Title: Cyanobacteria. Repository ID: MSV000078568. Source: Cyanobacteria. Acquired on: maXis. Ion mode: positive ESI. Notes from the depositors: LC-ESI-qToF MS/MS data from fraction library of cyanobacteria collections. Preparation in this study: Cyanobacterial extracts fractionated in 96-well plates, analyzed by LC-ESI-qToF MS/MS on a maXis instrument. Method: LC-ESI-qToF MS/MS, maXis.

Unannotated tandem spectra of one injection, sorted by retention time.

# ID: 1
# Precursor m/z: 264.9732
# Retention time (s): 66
mass/charge;INTENSITY
107.964;8
121.067;8
123.045;8
131.087;8
134.974;9
137.996;8
140.946;8
141.952;11
147.926;9
163.005;8
172.956;8
180.987;9
182.941;11
185.952;12
186.953;40
188.953;9
189.959;8
189.980;11
192.960;16
198.967;8
202.973;14
203.963;22
204.964;100
205.966;8
206.962;9
223.946;9
258.820;8
263.035;9

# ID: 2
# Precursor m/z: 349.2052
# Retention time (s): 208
mass/charge;INTENSITY
117.067;28
133.061;19
147.075;18
149.061;24
149.092;19
151.073;19
165.054;35
175.102;21
181.083;20
183.123;20
203.139;39
205.080;35
207.099;72
208.102;24
223.091;22
242.130;23
251.130;20
260.135;37
261.149;21
262.153;51
295.162;25
301.142;30
302.133;19
303.154;22
313.177;28
329.171;35
331.188;22
347.181;100

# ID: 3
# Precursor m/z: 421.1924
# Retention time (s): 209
mass/charge;INTENSITY
113.942;23
132.055;20
147.087;18
151.037;62
153.055;19
179.065;21
190.089;26
223.056;26
245.113;22
263.085;40
265.104;23
273.202;20
277.104;23
284.173;19
290.106;21
301.138;28
317.134;100
331.148;28
333.142;22
335.106;24
345.170;23
347.175;25
357.135;23
375.139;28
378.983;19
387.175;53
389.189;24
419.247;27

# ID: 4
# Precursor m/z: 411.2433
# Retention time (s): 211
mass/charge;INTENSITY
141.019;44
163.145;35
169.094;34
183.038;53
183.098;38
192.073;37
213.025;37
221.074;35
230.150;38
252.063;37
258.128;70
260.988;38
270.115;45
273.140;47
303.169;38
311.164;37
315.074;37
315.189;39
317.084;35
321.130;50
336.234;40
357.201;36
362.172;37
365.200;100
366.193;76
392.048;42
409.157;39
409.217;81

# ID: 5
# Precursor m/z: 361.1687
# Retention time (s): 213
mass/charge;INTENSITY
118.044;11
121.068;12
125.062;12
129.067;12
135.113;13
145.065;12
147.088;19
147.982;12
161.101;11
165.051;46
166.051;13
169.101;17
183.065;12
203.066;38
205.082;100
206.084;15
207.098;15
245.114;26
247.145;11
259.130;40
264.201;11
277.106;14
300.166;11
315.121;29
317.134;42
318.136;26
329.176;11
345.168;12

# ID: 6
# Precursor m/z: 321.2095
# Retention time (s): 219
mass/charge;INTENSITY
93.069;29
107.049;27
121.101;25
127.071;25
133.067;47
141.071;24
142.066;25
144.088;35
163.071;29
163.113;23
173.127;26
199.093;24
205.120;26
214.889;24
223.133;25
235.131;28
259.133;25
259.162;34
269.148;25
274.139;35
276.092;26
277.177;24
281.058;30
302.206;24
303.189;24
311.115;25
319.146;44
319.188;100

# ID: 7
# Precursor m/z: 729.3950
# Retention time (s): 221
mass/charge;INTENSITY
207.099;14
208.102;11
217.081;7
223.074;8
229.079;32
231.095;7
243.055;6
245.114;11
302.109;8
338.171;7
341.129;13
343.151;10
347.183;8
363.178;7
365.192;57
366.191;17
367.139;6
369.162;10
371.143;12
377.188;7
381.163;8
385.161;12
387.176;100
388.177;18
389.192;72
390.193;14
391.207;22
407.203;6

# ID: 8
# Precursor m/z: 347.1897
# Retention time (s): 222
mass/charge;INTENSITY
123.042;17
131.044;19
131.086;25
147.079;18
159.047;15
161.105;18
165.052;18
166.097;16
169.099;19
199.116;18
206.129;19
207.098;100
208.099;16
220.100;21
247.125;29
249.120;15
260.136;27
261.145;17
262.152;19
263.125;43
273.143;21
299.115;19
303.160;19
304.156;16
311.159;19
314.175;17
331.192;16
345.168;26

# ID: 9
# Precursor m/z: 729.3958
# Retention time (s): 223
mass/charge;INTENSITY
187.036;8
191.065;7
207.097;34
229.078;40
230.084;8
231.095;9
245.114;14
253.070;6
285.138;7
301.105;11
303.115;7
319.124;7
323.122;9
335.183;8
343.150;6
355.182;6
363.176;8
365.191;100
369.159;9
373.204;7
385.167;6
387.173;81
388.177;29
389.191;76
390.199;23
391.208;25
405.257;6
415.202;7

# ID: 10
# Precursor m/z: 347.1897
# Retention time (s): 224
mass/charge;INTENSITY
131.085;4
149.056;5
165.053;6
167.067;4
187.073;7
187.111;5
189.088;6
195.099;6
203.100;5
205.084;6
206.127;6
207.099;100
220.106;8
231.132;4
247.129;21
260.137;32
261.140;7
262.155;6
263.123;12
301.138;11
303.153;18
313.175;5
329.171;5
330.173;7
331.187;7
332.193;7
345.164;12
345.196;5

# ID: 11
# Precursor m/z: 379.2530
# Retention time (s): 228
mass/charge;INTENSITY
91.056;40
123.120;45
131.053;40
137.090;37
169.109;39
177.000;38
187.031;37
189.093;44
190.123;41
207.069;40
217.176;48
223.076;57
233.127;44
239.061;100
274.226;42
275.094;41
277.100;38
291.192;47
315.215;40
327.121;44
332.200;46
335.121;43
335.128;38
343.233;67
343.303;40
376.253;56
377.060;42
377.225;79

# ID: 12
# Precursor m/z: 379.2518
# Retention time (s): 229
mass/charge;INTENSITY
95.054;72
107.086;59
131.003;53
196.102;52
197.096;53
197.124;76
203.016;81
203.103;100
205.085;79
207.105;83
213.084;80
220.062;56
220.087;59
221.107;72
239.061;62
247.073;56
249.120;58
262.109;69
263.083;56
277.214;54
288.069;52
289.178;53
307.084;60
326.797;67
331.185;67
347.156;61
363.150;86
377.229;88

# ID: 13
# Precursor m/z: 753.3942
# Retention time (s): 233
mass/charge;INTENSITY
151.037;7
191.067;21
192.074;8
213.045;18
231.097;12
235.053;7
245.114;19
286.148;7
289.100;8
301.108;15
365.191;10
366.196;7
373.189;11
387.171;16
389.190;100
390.194;45
390.258;9
391.205;13
393.165;21
407.198;8
409.217;9
411.172;18
412.180;11
413.181;7
413.234;8
418.803;8
429.184;7
433.160;7

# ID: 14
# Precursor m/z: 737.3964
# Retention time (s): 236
mass/charge;INTENSITY
157.015;13
160.048;10
191.066;27
192.074;11
193.053;10
208.103;11
231.097;14
245.112;16
253.078;11
285.142;11
287.121;11
291.193;11
327.153;13
343.148;19
365.189;15
366.191;12
369.167;10
371.183;20
373.196;52
374.205;12
387.189;15
389.190;100
390.193;47
391.209;31
392.200;10
395.199;33
396.204;10
397.187;12

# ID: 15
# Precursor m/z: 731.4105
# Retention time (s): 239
mass/charge;INTENSITY
179.065;4
191.067;13
199.072;6
207.096;5
219.096;2
221.113;2
228.113;2
231.098;9
235.063;2
245.114;11
247.128;4
261.107;3
316.156;3
317.141;3
325.139;6
331.184;2
343.152;14
344.160;3
355.188;7
363.175;14
364.182;2
365.192;28
366.197;5
371.180;2
387.173;4
389.192;100
390.194;20
391.202;9

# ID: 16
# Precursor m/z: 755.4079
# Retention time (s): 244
mass/charge;INTENSITY
121.023;2
151.035;5
175.071;2
178.061;2
179.072;2
191.032;2
191.067;14
198.097;2
199.071;4
201.047;2
215.107;2
231.098;3
239.103;4
244.141;2
245.114;5
285.144;5
325.139;3
326.148;2
343.151;16
344.153;2
355.184;2
389.192;100
390.196;19
390.295;2
391.204;10
393.166;2
393.223;2
411.169;2

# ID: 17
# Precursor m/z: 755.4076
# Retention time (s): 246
mass/charge;INTENSITY
151.036;4
165.047;2
175.079;2
179.062;2
191.065;15
193.085;2
213.085;2
221.110;2
231.097;2
233.113;2
239.103;4
245.112;8
262.117;2
271.125;3
285.145;6
303.115;5
343.152;10
344.157;3
345.159;2
355.184;4
387.178;2
389.193;100
390.196;23
390.285;2
391.204;8
392.212;3
393.159;2
411.177;2

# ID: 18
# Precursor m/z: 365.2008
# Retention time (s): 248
mass/charge;INTENSITY
121.020;17
123.042;20
135.075;26
165.052;32
166.092;28
194.042;21
195.095;23
205.083;37
206.124;21
207.098;97
221.114;100
235.127;20
237.107;21
245.120;19
247.130;35
249.141;18
259.087;17
277.103;57
278.105;25
279.117;25
289.178;18
317.135;20
319.151;46
331.187;71
332.190;24
333.204;50
363.177;37
363.217;23

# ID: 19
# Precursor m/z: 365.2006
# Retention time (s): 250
mass/charge;INTENSITY
135.075;15
165.052;22
191.102;27
193.085;12
195.096;22
205.085;20
206.088;19
207.098;100
208.104;19
219.098;12
221.113;58
234.123;18
235.128;30
237.069;22
247.130;31
249.110;18
277.100;21
279.119;29
289.176;13
305.165;17
317.137;14
319.150;63
331.190;37
332.199;13
333.202;68
349.198;18
363.177;36
363.207;19

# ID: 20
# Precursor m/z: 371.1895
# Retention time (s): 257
mass/charge;INTENSITY
115.935;47
157.106;59
171.121;53
174.999;44
189.085;65
190.096;94
191.066;98
197.139;58
206.089;53
208.096;57
212.042;54
229.129;44
231.097;60
236.095;67
249.098;55
269.149;60
283.141;59
285.110;100
287.126;81
315.123;43
325.140;99
326.144;62
353.172;81
355.185;90
364.171;45
368.208;94
369.161;52
369.197;52

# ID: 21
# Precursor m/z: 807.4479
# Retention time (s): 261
mass/charge;INTENSITY
105.030;5
185.074;5
198.084;4
209.087;4
211.005;4
215.058;4
223.163;4
238.148;4
257.122;4
310.179;4
353.086;5
365.190;7
389.197;4
391.208;5
392.237;4
392.288;4
393.223;19
394.017;4
401.236;4
412.344;4
415.210;6
437.192;100
438.198;24
439.198;11
440.192;5
461.184;5
481.894;4
795.495;5

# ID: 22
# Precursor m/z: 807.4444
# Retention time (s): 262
mass/charge;INTENSITY
111.117;6
127.044;6
161.021;5
171.077;5
194.134;5
209.070;5
231.081;5
235.129;5
239.062;5
245.109;5
293.189;6
296.109;7
335.140;5
340.172;5
366.926;5
389.184;9
393.225;26
394.233;5
397.180;5
398.164;6
435.262;6
436.222;5
437.190;100
437.277;5
438.194;29
439.200;11
470.039;5
532.237;5

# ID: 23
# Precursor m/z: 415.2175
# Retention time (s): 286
mass/charge;INTENSITY
175.069;12
177.051;94
178.054;13
179.067;22
199.070;49
215.061;17
217.083;63
218.086;16
219.097;15
239.099;23
245.111;29
257.110;16
259.128;19
271.130;32
273.147;16
285.142;85
286.147;15
311.122;18
325.179;18
329.134;100
330.142;22
354.172;15
369.164;25
370.171;14
371.176;70
372.184;16
381.202;21
383.211;15

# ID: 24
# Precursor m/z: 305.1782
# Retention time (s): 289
mass/charge;INTENSITY
107.044;6
125.131;6
147.076;7
147.120;6
153.053;7
155.893;6
165.050;12
176.079;36
176.113;9
183.013;6
189.087;10
205.083;25
206.126;32
208.135;6
216.988;6
217.083;100
218.082;11
229.154;6
234.098;7
247.131;6
264.195;6
285.182;6
286.188;6
288.162;8
289.177;10
303.112;6
303.194;8
303.236;11

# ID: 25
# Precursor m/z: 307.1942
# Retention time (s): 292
mass/charge;INTENSITY
107.048;32
147.077;14
165.048;21
165.125;14
168.137;11
176.053;14
176.077;19
189.026;11
195.095;12
203.138;13
203.984;12
206.126;100
207.096;50
207.131;20
208.064;14
217.081;40
218.104;14
224.127;13
229.067;17
237.114;10
247.129;51
247.166;11
274.187;11
276.191;10
288.228;15
289.129;12
291.194;16
305.169;21

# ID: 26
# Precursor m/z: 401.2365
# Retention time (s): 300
mass/charge;INTENSITY
155.082;11
175.081;12
179.062;12
217.083;15
255.103;12
271.162;16
279.088;40
280.097;37
281.103;12
296.128;44
297.103;31
307.092;20
308.092;34
309.107;35
323.114;16
324.087;12
328.107;12
336.079;15
339.110;29
340.119;36
341.131;14
352.083;17
355.140;22
367.108;100
368.114;33
385.248;12
399.132;48
401.232;21

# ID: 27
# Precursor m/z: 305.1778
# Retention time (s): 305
mass/charge;INTENSITY
110.060;9
110.973;8
136.049;13
149.090;12
153.089;9
154.085;8
175.107;46
176.078;8
176.107;16
177.052;100
178.055;10
206.121;10
207.100;45
218.087;12
219.097;16
219.135;10
229.156;13
247.129;16
247.169;23
248.171;12
264.195;87
265.196;13
275.101;13
285.306;8
287.159;9
288.230;12
303.208;10
303.232;14

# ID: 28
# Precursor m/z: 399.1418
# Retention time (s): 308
mass/charge;INTENSITY
278.082;5
279.089;8
280.097;23
281.102;4
295.121;3
296.128;9
297.099;3
306.077;4
307.085;11
308.092;13
309.097;4
323.116;14
324.085;5
324.120;5
325.095;3
326.102;7
335.080;11
338.104;3
339.110;13
340.118;27
341.122;8
353.090;4
355.143;14
356.147;6
366.098;7
367.107;100
368.109;25
369.115;3

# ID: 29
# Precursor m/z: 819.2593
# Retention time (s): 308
mass/charge;INTENSITY
157.063;4
215.990;5
219.084;4
237.034;4
248.066;4
321.169;4
336.102;5
355.202;5
371.009;4
398.112;4
407.130;4
408.279;4
417.219;6
419.263;5
420.105;19
420.654;4
421.113;100
422.115;21
423.124;7
424.148;4
425.237;5
434.300;4
437.245;4
439.126;13
440.130;9
441.141;4
442.309;5
463.152;4

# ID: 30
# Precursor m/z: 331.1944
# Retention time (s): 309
mass/charge;INTENSITY
48.974;13
107.047;13
119.083;15
133.061;14
140.141;21
143.082;23
164.079;15
187.073;13
203.036;12
203.066;14
203.104;13
204.109;30
204.141;14
211.150;13
213.126;26
217.121;14
243.138;18
244.141;33
246.113;18
285.141;100
286.147;15
287.186;16
297.178;12
312.168;14
313.182;17
315.196;18
329.145;14
329.177;13

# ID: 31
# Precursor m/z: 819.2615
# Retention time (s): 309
mass/charge;INTENSITY
171.045;6
177.048;4
235.205;5
272.834;4
281.081;4
331.140;4
344.972;4
350.204;4
387.160;4
402.281;4
406.267;4
411.071;5
417.244;6
420.108;32
420.160;4
421.113;100
421.185;5
422.115;35
423.250;4
463.126;4
469.142;4
469.293;4
472.108;4
526.097;4
581.154;4
759.379;4
816.555;4
817.436;4

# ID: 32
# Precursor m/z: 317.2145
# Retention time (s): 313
mass/charge;INTENSITY
127.114;18
130.102;20
143.084;23
158.113;25
159.113;22
161.097;19
173.096;17
197.099;17
201.095;21
203.103;17
219.120;18
219.170;27
221.228;18
237.068;17
247.130;19
271.206;18
277.212;34
278.140;19
279.236;18
285.178;93
286.180;29
295.891;18
297.182;31
299.195;100
300.195;38
301.181;27
301.206;33
315.189;34

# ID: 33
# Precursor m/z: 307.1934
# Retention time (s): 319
mass/charge;INTENSITY
109.067;8
129.067;8
132.953;8
137.058;8
149.088;12
163.076;8
165.049;11
171.099;9
177.050;12
177.089;18
178.053;8
179.067;100
180.069;9
205.083;95
206.085;16
207.104;9
210.096;13
219.096;10
247.136;11
248.163;9
249.051;9
249.182;9
260.213;9
261.153;8
273.184;11
289.179;15
291.195;11
305.210;9

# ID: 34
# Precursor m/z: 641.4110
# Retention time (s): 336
mass/charge;INTENSITY
145.028;5
165.048;7
185.790;5
207.098;14
227.091;9
246.157;27
268.142;9
278.153;5
286.160;5
287.161;15
288.162;7
315.186;20
316.196;6
331.183;22
332.185;13
333.203;100
334.206;17
337.168;7
337.202;5
350.162;6
353.169;6
355.186;25
355.229;6
356.183;16
367.231;7
519.290;5
579.256;5
639.401;9

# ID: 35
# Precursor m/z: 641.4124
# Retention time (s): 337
mass/charge;INTENSITY
103.981;3
174.107;3
206.125;4
207.096;11
217.077;3
235.128;3
246.157;20
260.147;2
268.141;5
287.158;8
291.128;4
309.205;3
310.151;3
313.169;3
315.194;8
316.197;3
331.186;14
332.183;4
333.163;3
333.201;100
334.204;19
337.170;5
355.182;24
356.185;5
357.197;3
358.189;3
359.216;3
625.430;2

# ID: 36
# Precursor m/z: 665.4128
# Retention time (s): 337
mass/charge;INTENSITY
103.987;8
120.956;11
174.065;10
227.102;11
228.112;9
246.157;20
247.089;8
268.136;19
269.147;13
280.135;8
285.150;11
287.157;10
300.083;12
327.165;8
333.203;14
337.179;13
341.212;12
350.216;8
353.162;14
355.185;100
356.187;37
357.198;17
361.211;9
363.120;8
379.215;9
393.200;9
461.103;8
597.353;8

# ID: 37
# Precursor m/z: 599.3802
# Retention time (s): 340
mass/charge;INTENSITY
119.086;10
121.103;9
133.070;11
133.100;12
147.116;14
173.131;15
187.148;9
207.099;22
233.091;11
241.066;10
247.123;10
275.198;40
276.210;14
277.214;12
287.162;27
289.152;86
290.159;24
291.123;9
291.191;87
292.192;9
293.218;14
309.203;30
310.205;15
315.191;43
333.200;100
334.204;32
335.174;14
585.417;11

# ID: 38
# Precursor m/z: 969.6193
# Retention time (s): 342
mass/charge;INTENSITY
211.061;9
229.074;14
251.095;11
259.082;10
269.107;12
287.118;11
291.123;19
309.137;23
327.142;9
331.156;40
332.158;13
337.172;14
347.153;10
349.166;100
350.168;18
355.182;24
367.177;49
368.181;16
371.162;11
423.203;9
503.263;12
543.296;9
623.362;9
641.372;26
642.371;13
659.379;17
663.380;14
665.396;32

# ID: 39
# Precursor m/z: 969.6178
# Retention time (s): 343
mass/charge;INTENSITY
225.068;11
229.075;18
251.091;25
257.107;9
269.104;20
287.115;11
288.114;10
291.126;15
303.126;12
309.133;23
313.173;13
331.156;36
332.161;23
337.177;19
347.150;21
349.166;100
350.171;30
355.185;29
367.176;60
368.174;12
543.297;18
583.328;16
584.325;11
623.364;11
641.374;17
659.380;15
663.375;33
665.394;21

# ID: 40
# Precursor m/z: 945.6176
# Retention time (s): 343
mass/charge;INTENSITY
211.061;19
223.063;16
229.076;36
241.112;12
247.086;18
259.093;15
269.103;31
287.116;16
291.122;19
309.131;14
325.171;22
331.152;41
332.165;12
337.172;11
347.147;15
349.166;100
350.172;17
355.186;20
367.177;44
368.181;13
423.201;16
424.216;12
503.249;13
503.275;24
635.379;15
641.384;14
659.382;15
664.392;13

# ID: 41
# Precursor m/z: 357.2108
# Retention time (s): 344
mass/charge;INTENSITY
133.063;8
149.056;7
163.074;7
175.073;5
176.080;9
189.096;6
190.092;7
227.100;8
229.077;7
229.117;29
230.122;17
233.117;7
267.085;5
269.116;7
270.156;100
271.163;16
285.185;5
287.157;8
299.162;7
309.146;9
311.161;18
312.162;6
325.176;5
337.174;13
339.148;6
349.103;5
354.314;7
355.185;53

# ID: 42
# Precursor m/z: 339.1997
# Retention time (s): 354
mass/charge;INTENSITY
99.042;8
116.064;8
131.085;9
134.078;8
135.116;9
137.059;20
147.114;8
149.098;9
157.081;10
175.106;11
182.151;8
203.172;8
210.223;10
242.286;17
254.204;8
255.173;8
259.127;9
260.128;8
261.143;10
275.207;14
277.178;100
278.184;13
284.124;9
295.186;18
323.201;20
337.176;17
337.229;15
339.196;32

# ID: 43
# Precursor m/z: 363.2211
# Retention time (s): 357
mass/charge;INTENSITY
129.074;75
131.998;42
132.085;37
137.084;63
165.055;40
171.125;52
175.004;51
181.102;35
183.041;36
203.116;37
205.115;36
207.098;38
209.099;36
216.108;42
229.065;39
276.122;50
279.186;44
303.225;45
323.131;38
329.885;41
343.245;41
344.240;37
348.122;42
348.241;41
356.209;36
360.051;46
361.191;76
361.233;100

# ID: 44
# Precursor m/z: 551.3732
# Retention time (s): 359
mass/charge;INTENSITY
109.102;6
133.104;6
163.145;6
189.163;6
207.173;8
225.180;6
263.132;33
264.134;5
265.143;7
269.144;5
275.201;41
276.204;8
279.195;13
281.140;66
282.141;9
283.154;5
293.210;13
295.157;80
296.162;13
297.151;6
299.151;21
300.152;6
301.172;5
313.167;100
314.170;31
331.178;46
332.183;6
347.300;7

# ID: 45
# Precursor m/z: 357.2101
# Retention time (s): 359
mass/charge;INTENSITY
143.140;4
154.127;4
157.066;3
173.099;6
175.078;4
176.082;6
179.147;5
182.150;14
186.156;6
189.087;5
190.092;8
198.157;3
222.164;9
230.127;9
231.098;14
231.139;3
232.101;5
269.150;4
271.131;22
279.191;100
280.194;17
280.231;4
288.154;4
308.261;3
309.269;6
311.159;6
332.148;4
339.189;14

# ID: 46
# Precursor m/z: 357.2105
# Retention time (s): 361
mass/charge;INTENSITY
112.085;3
139.039;3
143.140;4
149.055;3
173.092;4
175.071;4
176.080;4
182.152;20
183.154;4
190.093;11
191.064;4
193.083;6
222.164;4
230.126;10
231.098;13
232.098;3
259.135;6
264.140;3
270.160;5
271.130;8
279.191;100
280.194;11
281.194;3
284.144;3
290.137;3
311.162;7
312.166;3
315.134;3

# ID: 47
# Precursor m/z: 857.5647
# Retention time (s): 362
mass/charge;INTENSITY
131.089;3
147.118;4
263.057;3
295.157;10
299.149;3
301.070;3
301.173;100
302.178;20
303.177;7
313.167;21
314.174;4
319.229;3
331.162;7
342.210;3
349.168;12
414.264;3
465.249;13
507.302;3
551.363;8
552.361;4
573.349;7
579.361;7
587.367;9
588.366;6
597.263;3
603.352;3
605.371;9
798.468;3

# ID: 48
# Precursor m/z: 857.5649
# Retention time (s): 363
mass/charge;INTENSITY
294.274;6
295.157;15
296.155;7
301.174;100
302.179;11
313.165;20
314.166;9
322.105;8
331.176;19
343.128;7
349.173;19
367.180;13
383.045;8
387.205;10
399.660;8
414.263;7
479.293;8
507.312;10
551.362;29
552.366;9
573.334;8
574.344;9
575.331;7
579.361;8
587.367;10
597.293;7
603.360;12
607.434;7

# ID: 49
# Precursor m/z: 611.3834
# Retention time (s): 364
mass/charge;INTENSITY
190.091;5
191.066;14
193.085;5
213.123;9
219.097;8
231.096;23
243.095;4
259.132;6
268.845;6
271.124;7
274.221;6
279.192;83
280.194;16
301.175;53
302.174;10
313.177;6
331.174;6
339.192;18
340.203;6
353.224;5
355.161;6
355.179;7
357.202;100
358.204;23
359.213;8
373.174;9
566.074;5
569.346;5

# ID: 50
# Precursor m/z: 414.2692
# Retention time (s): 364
mass/charge;INTENSITY
105.076;15
135.048;19
156.095;17
177.057;17
198.091;16
199.144;14
219.098;15
221.039;16
221.087;15
240.100;97
242.093;16
267.144;17
273.147;20
284.129;15
285.144;20
289.104;24
301.169;20
301.198;19
364.221;79
365.230;31
365.290;14
366.239;20
382.229;17
383.221;20
396.250;100
397.255;38
398.257;14
411.242;16

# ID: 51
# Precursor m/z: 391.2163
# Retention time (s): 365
mass/charge;INTENSITY
105.068;19
109.065;8
149.112;8
169.050;8
173.119;9
174.100;8
180.112;9
205.084;9
216.137;21
221.970;8
231.106;8
233.111;17
235.129;13
251.161;9
262.093;11
275.128;9
275.166;25
279.192;100
280.192;12
287.003;10
287.163;13
289.121;9
301.177;9
305.135;9
309.195;9
358.101;9
359.220;12
389.154;8
